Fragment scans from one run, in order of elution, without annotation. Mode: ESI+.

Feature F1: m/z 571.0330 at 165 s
mz,Abund
156.0107,52
157.0133,5
285.0206,100
286.0235,14
287.0177,39
288.0215,5

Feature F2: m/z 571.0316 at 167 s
mz,Abund
156.0105,46
157.0129,5
285.0201,100
286.0229,15
287.0167,36

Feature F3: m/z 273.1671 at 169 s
mz,Abund
84.9611,8
132.9609,6
192.0029,13
210.9459,8
221.1612,8
233.9249,10
238.1035,11
246.0758,12
250.9368,7
273.1674,100

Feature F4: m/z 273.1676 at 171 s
mz,Abund
137.0017,4
157.0109,6
158.0070,7
202.9629,6
205.9680,7
214.9150,7
222.0730,6
228.0345,6
232.9233,5
273.1672,100

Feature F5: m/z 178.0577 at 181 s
mz,Abund
91.0508,29
102.9471,27
119.0490,100
124.9694,23
126.0294,31
137.9174,19
154.9426,48

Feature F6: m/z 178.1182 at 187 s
mz,Abund
91.0543,100
118.9223,46
119.0446,100
121.0994,76
128.9472,37
136.9349,66
139.9765,46
153.9386,39
159.0341,46
168.9990,63

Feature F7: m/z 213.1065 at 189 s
mz,Abund
88.9527,63
114.9376,39
131.9268,100
149.9886,46
151.1017,72
172.9039,46
189.9960,57
195.0038,96
195.1245,48
211.1340,63

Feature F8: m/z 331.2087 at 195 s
mz,Abund
140.9184,8
176.9104,10
186.9970,7
198.9236,8
227.1931,11
266.8770,10
269.0127,11
275.8997,7
297.1461,7
331.2089,100

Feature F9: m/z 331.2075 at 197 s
mz,Abund
115.9600,4
136.9187,2
201.9033,2
209.9097,2
244.8258,2
264.0172,2
277.9080,2
291.9778,2
329.1941,14
331.2101,100

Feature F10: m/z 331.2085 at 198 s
mz,Abund
168.0762,2
183.0112,1
186.9199,2
197.9434,4
203.0581,1
231.0957,2
251.1979,2
317.6953,2
329.1901,11
331.2084,100

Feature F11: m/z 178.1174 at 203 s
mz,Abund
111.0900,36
118.9235,22
119.0474,100
131.9996,30
149.0101,45
150.0153,27
165.9697,23

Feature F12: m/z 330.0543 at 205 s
mz,Abund
95.0453,4
154.0524,11
156.0085,9
156.0767,25
157.0692,6
231.9928,4
245.0998,9
294.0299,4
311.0823,38
330.0569,100

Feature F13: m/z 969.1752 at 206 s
mz,Abund
311.0842,13
349.0293,33
355.0456,24
367.0370,26
385.0486,29
659.1007,100
659.6024,5
660.1034,22
661.1046,14

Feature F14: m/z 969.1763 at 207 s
mz,Abund
311.0794,13
349.0284,26
350.0329,8
355.0456,26
367.0390,28
385.0448,21
659.0118,6
659.1022,100
660.1025,34
661.0963,11

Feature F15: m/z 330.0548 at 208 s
mz,Abund
92.0467,8
154.0591,7
156.0744,10
183.7795,7
212.0318,16
260.1577,7
286.1299,7
311.0818,20
311.1671,7
330.0558,100

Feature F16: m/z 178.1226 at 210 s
mz,Abund
91.0528,4
119.0459,16
136.9357,8
152.9909,4
154.9393,11
158.9735,5
167.0266,9
178.1203,100

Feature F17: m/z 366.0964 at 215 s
mz,Abund
166.0771,8
203.0746,6
206.9239,7
319.1921,7
325.0378,9
328.3609,9
331.1725,7
332.1204,9
339.2097,8
366.0966,100

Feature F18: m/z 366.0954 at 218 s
mz,Abund
84.9558,6
136.9245,6
230.9698,6
232.8523,6
269.0009,6
323.8870,7
339.2267,8
342.2390,9
349.3098,7
366.0934,100

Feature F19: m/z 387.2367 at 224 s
mz,Abund
173.1307,10
292.2209,6
293.2114,6
295.1986,10
296.9429,7
339.0092,11
368.2754,6
383.0070,9
385.2826,7
387.2358,100

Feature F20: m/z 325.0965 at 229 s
mz,Abund
108.0397,9
125.0608,8
142.0613,33
156.0112,40
157.0115,7
170.0950,13
194.0861,6
289.1691,11
297.0641,18
325.0932,100

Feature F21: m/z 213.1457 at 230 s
mz,Abund
109.0631,8
136.9271,8
151.1478,8
171.1891,8
188.9781,9
195.1155,12
202.0377,11
205.8883,9
205.9199,9
213.1446,100

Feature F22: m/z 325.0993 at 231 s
mz,Abund
131.1000,7
141.0491,9
142.0639,18
156.0106,14
170.0958,22
267.2015,7
274.8732,7
297.1588,7
298.0666,8
325.0966,100

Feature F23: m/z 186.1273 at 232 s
mz,Abund
75.0223,9
79.0190,8
99.0601,10
121.0665,13
127.0917,50
145.1035,32
163.1122,100
164.1195,14
181.9524,10
186.1292,29

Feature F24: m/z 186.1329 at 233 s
mz,Abund
75.0244,23
80.0195,12
127.0907,25
129.9710,10
145.1023,44
163.1148,100
163.9370,10
179.9537,9
181.1263,32
186.1293,18

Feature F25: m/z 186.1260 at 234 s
mz,Abund
99.0520,8
115.9731,10
117.9807,7
127.0904,13
144.9786,11
145.1053,41
145.9267,8
163.1142,100
164.1179,13
186.1290,13

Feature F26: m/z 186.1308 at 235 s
mz,Abund
75.0232,18
99.0636,16
127.0923,44
145.1028,53
145.9308,18
146.1021,19
163.1150,100
163.9388,34
164.1126,16
186.1321,36

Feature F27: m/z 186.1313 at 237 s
mz,Abund
115.9370,8
127.0926,34
145.1051,27
145.9270,8
163.0767,8
163.1138,100
172.9428,8
181.1302,26
181.9572,8
186.1310,16

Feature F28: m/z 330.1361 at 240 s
mz,Abund
185.0858,6
200.1088,7
228.0999,11
256.0970,5
272.1873,4
284.0918,100
285.0977,12
286.1003,7
330.1325,7

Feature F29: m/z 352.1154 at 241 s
mz,Abund
137.0984,7
170.0934,5
249.8851,5
285.1354,7
301.0727,8
310.1654,6
325.2463,6
334.0775,7
350.0998,9
352.1107,100

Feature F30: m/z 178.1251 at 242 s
mz,Abund
91.0509,28
117.9498,24
119.0477,100
125.9574,19
134.9664,35
136.9282,17
140.9927,17
149.0126,58
159.0001,28
159.0377,32

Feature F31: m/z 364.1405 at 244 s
mz,Abund
162.0920,8
170.9191,9
189.1136,7
190.1168,10
216.1057,12
218.1181,100
219.1187,7
300.0631,7
318.1441,10
346.1261,23

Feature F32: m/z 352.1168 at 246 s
mz,Abund
109.1023,4
154.9380,5
159.0665,5
164.1418,5
253.1132,5
308.8235,5
312.7760,5
334.0976,7
350.1014,27
352.1129,100

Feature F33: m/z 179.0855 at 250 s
mz,Abund
119.0493,24
120.0509,7
132.0048,11
137.0618,11
154.9305,11
156.0172,17
177.0710,5
179.0828,100

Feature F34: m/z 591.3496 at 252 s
mz,Abund
205.0999,5
233.1315,12
278.1899,100
279.1924,23

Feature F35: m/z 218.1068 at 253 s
mz,Abund
135.9258,9
136.9276,6
150.1897,13
158.9591,9
177.0144,12
189.1337,8
202.0755,8
203.0823,24
207.8773,6
218.1071,100

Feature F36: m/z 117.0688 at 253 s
mz,Abund
76.9314,15
104.9623,15
115.0512,39
117.0669,100

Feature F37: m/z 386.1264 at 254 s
mz,Abund
153.0798,6
157.0746,7
173.0731,9
229.1086,54
230.1165,13
231.1189,13
284.7583,6
310.1013,6
320.1391,9
386.1316,100

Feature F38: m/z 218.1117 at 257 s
mz,Abund
140.9980,9
148.9617,9
183.1455,18
191.0846,19
195.9597,9
203.0715,9
203.0884,20
204.0891,12
216.0886,8
218.1089,100

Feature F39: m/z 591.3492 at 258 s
mz,Abund
203.0861,4
204.0960,4
233.1341,10
278.1895,100
279.1924,31

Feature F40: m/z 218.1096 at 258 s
mz,Abund
78.9521,25
136.9281,23
172.0293,13
190.0992,11
190.8600,11
202.0802,27
203.0841,14
213.0055,25
216.0935,19
218.1095,100

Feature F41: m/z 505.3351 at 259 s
mz,Abund
164.9149,10
174.9750,7
241.0473,8
260.9672,10
278.1971,7
281.1579,9
410.1610,10
430.1672,10
481.9242,9
505.3312,100

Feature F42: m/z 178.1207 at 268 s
mz,Abund
91.0531,10
119.0458,29
154.9393,9
162.0650,6
178.1225,100

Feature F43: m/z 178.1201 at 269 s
mz,Abund
91.0541,60
119.0518,100
127.0401,64
149.0142,90
171.0319,38

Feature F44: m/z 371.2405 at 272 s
mz,Abund
118.0095,8
212.9146,8
214.9538,9
251.1272,8
251.9570,8
254.9256,8
293.1497,8
349.8370,8
369.1713,10
371.2411,100

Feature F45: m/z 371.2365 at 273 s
mz,Abund
140.0448,12
174.1292,8
174.9874,9
235.1196,8
265.0538,9
338.9989,8
339.1732,9
346.9075,9
348.9820,8
371.2389,100

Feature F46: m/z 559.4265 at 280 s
mz,Abund
117.0881,100
175.1309,46
191.0165,31
201.0742,36
233.1744,69
337.0744,32
487.9910,34
512.0263,41
541.3939,74
542.3997,90

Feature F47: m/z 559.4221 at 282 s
mz,Abund
117.0903,100
155.0904,48
163.1104,52
175.1299,61
233.1748,71
309.2281,74
313.0843,45
477.0081,47
500.7323,52
541.3770,48

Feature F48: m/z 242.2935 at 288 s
mz,Abund
81.0664,66
109.0985,63
160.9908,80
197.0342,46
207.0995,86
210.9536,100
228.0851,49

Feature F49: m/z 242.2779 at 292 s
mz,Abund
139.1075,78
143.9919,82
149.1308,50
155.1064,64
158.9764,32
186.9402,52
232.0122,100

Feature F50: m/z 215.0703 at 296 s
mz,Abund
84.9894,70
97.0607,41
111.9854,46
113.9643,74
129.0661,52
135.9241,61
151.9403,85
200.0162,100
212.1070,93
213.1093,46

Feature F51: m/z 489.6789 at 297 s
mz,Abund
268.0971,43
269.0994,7
280.0646,13
298.0752,14
316.0851,9
319.0977,8
328.1018,13
333.1133,33
342.1184,36
489.6792,100

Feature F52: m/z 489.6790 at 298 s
mz,Abund
268.0969,51
269.1005,9
280.0642,15
298.0751,16
316.0854,11
319.0970,12
328.1026,14
333.1134,37
342.1179,47
489.6792,100

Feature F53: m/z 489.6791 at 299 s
mz,Abund
268.0971,47
269.1011,10
280.0648,13
298.0751,16
316.0866,10
319.0988,10
328.1016,15
333.1132,33
342.1184,42
489.6790,100

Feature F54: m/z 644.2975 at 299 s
mz,Abund
268.0970,89
269.1002,16
314.1387,46
315.1421,8
333.1137,22
336.1211,100
342.1180,22
489.6800,65
490.1817,35
490.6825,10

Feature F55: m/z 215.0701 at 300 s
mz,Abund
98.9835,45
113.9613,41
169.0143,24
176.0374,35
185.1178,59
200.1115,27
201.0128,28
202.0408,25
206.0660,25
215.0695,100

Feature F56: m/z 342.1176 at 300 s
mz,Abund
185.1143,9
212.1055,11
213.1118,11
268.0962,100
269.0977,14
325.2562,16
328.1020,9
333.1190,11
340.0958,10
340.2562,8

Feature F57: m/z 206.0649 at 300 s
mz,Abund
154.9885,28
172.0373,30
174.1695,49
181.1138,53
184.0867,27
188.7949,47
190.0481,46
195.0593,36
204.0663,100
206.0683,58

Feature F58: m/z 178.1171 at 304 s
mz,Abund
119.0501,100
135.9267,12
137.9581,17
155.9800,17

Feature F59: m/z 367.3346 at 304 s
mz,Abund
125.0245,8
183.1857,16
184.1696,7
184.8716,6
192.1834,7
285.1498,7
334.8852,7
349.3242,13
364.9524,7
367.3300,100

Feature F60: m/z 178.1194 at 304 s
mz,Abund
91.0540,11
119.0470,13
136.9125,4
154.0106,7
158.9589,5
167.0673,6
178.1225,100

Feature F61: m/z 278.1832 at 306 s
mz,Abund
91.0545,53
124.9924,19
179.0919,25
184.9544,22
191.0839,23
202.0738,25
204.0903,46
217.1002,35
232.1220,25
233.1295,100

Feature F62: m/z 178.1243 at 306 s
mz,Abund
91.0579,13
119.0470,13
149.0115,7
175.0218,8
178.1211,100

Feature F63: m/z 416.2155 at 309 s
mz,Abund
107.0831,6
119.0842,100
120.0878,21
129.0537,5
135.0787,20
136.0827,4

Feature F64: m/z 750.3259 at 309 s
mz,Abund
83.9734,11
116.0583,7
336.1189,100
337.1196,20
338.1300,14
367.1353,7
416.1538,9
437.1916,29
438.1954,17
452.9434,7

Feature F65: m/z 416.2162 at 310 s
mz,Abund
91.0534,4
119.0836,100
120.0879,12
135.0805,16
136.0829,5

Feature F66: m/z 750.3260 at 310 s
mz,Abund
118.0708,6
334.8634,5
335.2146,11
336.1214,100
337.1258,25
437.1959,52
438.2038,19
623.0258,7
700.0268,7
724.0246,6

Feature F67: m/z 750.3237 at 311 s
mz,Abund
129.0669,8
147.0238,9
174.8806,12
249.1783,7
336.1201,100
337.1274,19
370.0069,9
437.1972,33
438.1985,21
635.4594,7

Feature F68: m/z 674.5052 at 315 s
mz,Abund
160.1435,12
175.1339,17
233.1736,15
291.2186,16
346.9611,18
428.9926,16
523.8401,11
609.1035,12
658.5046,15
674.5123,100

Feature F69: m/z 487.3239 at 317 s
mz,Abund
278.8723,8
336.1253,10
353.2638,8
355.9985,10
445.8692,10
446.2814,11
469.2583,8
478.0645,11
484.2666,10
487.3239,100

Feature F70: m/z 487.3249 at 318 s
mz,Abund
83.0172,9
150.9960,9
231.0135,11
311.1054,9
371.1644,13
383.1522,8
403.1833,11
419.1765,14
468.3441,11
487.3235,100

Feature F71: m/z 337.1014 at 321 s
mz,Abund
89.9343,9
176.9574,9
181.1148,8
207.0646,8
230.9749,11
262.1655,8
271.8645,9
320.3715,15
335.2093,13
337.1042,100

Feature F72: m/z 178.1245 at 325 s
mz,Abund
91.0530,18
118.9207,4
119.0558,12
120.0526,10
136.9322,17
148.9078,6
150.0139,7
178.1227,100

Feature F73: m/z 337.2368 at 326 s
mz,Abund
115.0393,10
130.1318,7
164.1169,7
182.0898,6
196.1343,8
213.1025,7
299.2375,6
320.0670,9
329.0439,8
337.2330,100

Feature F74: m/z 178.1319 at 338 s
mz,Abund
91.0511,59
98.9868,24
115.0765,26
118.9187,24
119.0466,100
154.9388,43

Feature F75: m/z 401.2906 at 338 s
mz,Abund
137.1317,8
213.0994,6
252.7452,6
311.2032,7
354.8717,6
366.0129,10
366.9977,7
399.1735,7
399.2660,15
401.2860,100

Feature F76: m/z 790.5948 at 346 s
mz,Abund
115.0711,22
175.1234,26
253.1488,19
307.2799,18
313.1806,15
488.3282,14
599.4432,16
744.3053,16
773.4554,15
790.5910,100

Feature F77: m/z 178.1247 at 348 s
mz,Abund
91.0544,13
114.9509,5
119.0457,19
178.1216,100

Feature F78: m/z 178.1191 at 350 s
mz,Abund
119.0444,12
120.0520,11
152.9803,7
158.0452,5
178.1223,100

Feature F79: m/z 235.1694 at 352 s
mz,Abund
134.9770,7
150.9391,9
171.0151,9
179.1060,26
193.9249,5
194.9293,6
206.9187,8
212.8987,5
229.9305,9
235.1706,100

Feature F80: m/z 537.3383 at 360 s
mz,Abund
87.0422,16
97.0618,7
109.1001,8
209.8740,7
239.1812,8
249.0165,7
293.8241,7
351.7695,11
465.2314,7
537.3403,100

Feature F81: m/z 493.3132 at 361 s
mz,Abund
169.0924,8
184.0693,8
235.1136,6
243.1309,10
290.9492,5
329.2203,5
397.0929,9
404.8146,6
421.2478,10
493.3146,100

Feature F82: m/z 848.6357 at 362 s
mz,Abund
116.9576,24
117.0909,74
127.0138,35
159.0760,45
175.1275,29
438.9630,26
582.4401,28
791.0906,23
807.5257,27
848.6389,100

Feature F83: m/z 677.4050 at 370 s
mz,Abund
81.0343,6
98.9505,5
289.2230,9
316.7547,10
356.8182,6
497.2239,5
544.0787,6
631.4088,6
674.4602,5
677.4121,100

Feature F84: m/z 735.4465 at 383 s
mz,Abund
103.0414,8
137.0767,6
336.1282,6
518.2993,6
643.4326,10
654.8958,6
689.3999,7
693.0647,10
695.0389,6
735.4509,100

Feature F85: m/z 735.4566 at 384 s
mz,Abund
87.0424,6
526.2572,5
650.4403,5
667.0209,5
689.4394,14
690.4456,9
732.5181,7
732.9400,7
733.4323,5
735.4478,100

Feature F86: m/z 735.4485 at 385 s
mz,Abund
175.0336,7
203.1277,6
328.3017,6
438.8266,6
489.0138,5
643.2867,5
689.4487,15
732.9698,5
733.4808,6
735.4506,100

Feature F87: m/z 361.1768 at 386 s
mz,Abund
109.1010,7
133.0346,6
195.1219,7
247.2508,8
251.2367,7
283.1788,8
301.9706,10
303.0246,8
327.2604,9
361.1746,100

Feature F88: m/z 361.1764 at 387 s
mz,Abund
151.0967,10
209.9595,9
215.0850,9
251.2392,13
320.9998,10
328.2767,9
332.1626,10
341.2494,16
342.8609,11
361.1764,100

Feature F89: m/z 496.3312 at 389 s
mz,Abund
80.9482,6
257.9173,6
260.9392,9
322.3525,8
441.8019,6
485.8373,10
487.3165,8
493.2751,10
494.5543,12
496.3330,100

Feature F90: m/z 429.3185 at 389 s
mz,Abund
119.0821,5
127.1093,6
153.0923,8
242.2768,6
277.0850,5
324.3232,6
325.3291,11
369.1832,5
427.3181,6
429.3163,100

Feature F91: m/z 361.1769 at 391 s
mz,Abund
76.9971,6
95.0878,10
195.1255,5
226.9506,5
251.2280,11
333.0565,5
341.2530,11
342.2617,6
361.1778,100

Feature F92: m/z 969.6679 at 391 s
mz,Abund
183.1029,8
328.8992,5
342.7060,11
367.2622,6
405.0360,7
602.9220,5
669.2296,6
911.0493,7
966.7245,6
969.6757,100

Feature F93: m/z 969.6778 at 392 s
mz,Abund
119.0889,10
221.9025,14
284.0512,9
517.3016,9
549.9656,9
911.3817,11
957.4706,9
965.7161,25
966.7664,9
969.6678,100

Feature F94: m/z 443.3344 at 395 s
mz,Abund
85.0996,13
140.9616,11
243.0665,9
262.2658,9
263.1650,6
282.8353,7
359.2533,10
387.1171,8
441.2095,7
443.3402,100

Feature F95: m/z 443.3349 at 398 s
mz,Abund
80.9430,8
96.9169,10
166.8143,10
258.9196,6
325.8222,7
350.2595,6
380.2163,6
399.4144,10
410.7447,6
443.3335,100

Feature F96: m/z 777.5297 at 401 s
mz,Abund
118.9734,8
231.1501,8
361.2554,6
491.2749,7
506.6958,6
611.1605,7
771.5367,7
774.5462,6
775.5923,6
777.5406,100

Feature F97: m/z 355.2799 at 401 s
mz,Abund
75.0236,8
85.0251,6
99.0582,6
113.0744,4
157.1278,4
313.2945,10
331.2811,9
332.2896,7
352.7865,5
355.2806,100

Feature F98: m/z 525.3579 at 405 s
mz,Abund
145.1163,6
149.1285,6
215.1424,8
225.1514,6
250.1309,9
327.2074,9
327.2443,7
331.2241,6
510.4220,8
525.3522,100

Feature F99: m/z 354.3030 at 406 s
mz,Abund
75.0224,46
85.0437,46
87.0587,56
93.0693,56
97.1079,61
99.0607,100
203.1286,46
239.0622,79
331.3095,60
335.2924,58

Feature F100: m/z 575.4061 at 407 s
mz,Abund
153.0862,9
199.0983,14
247.2058,6
296.9395,6
302.1341,6
359.3108,9
570.2415,7
572.4672,6
573.3580,14
575.4142,100

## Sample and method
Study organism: Homo sapiens
Instrument: maXis
Study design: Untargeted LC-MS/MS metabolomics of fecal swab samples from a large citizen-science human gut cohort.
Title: AmericanGut3K dataset
Accession: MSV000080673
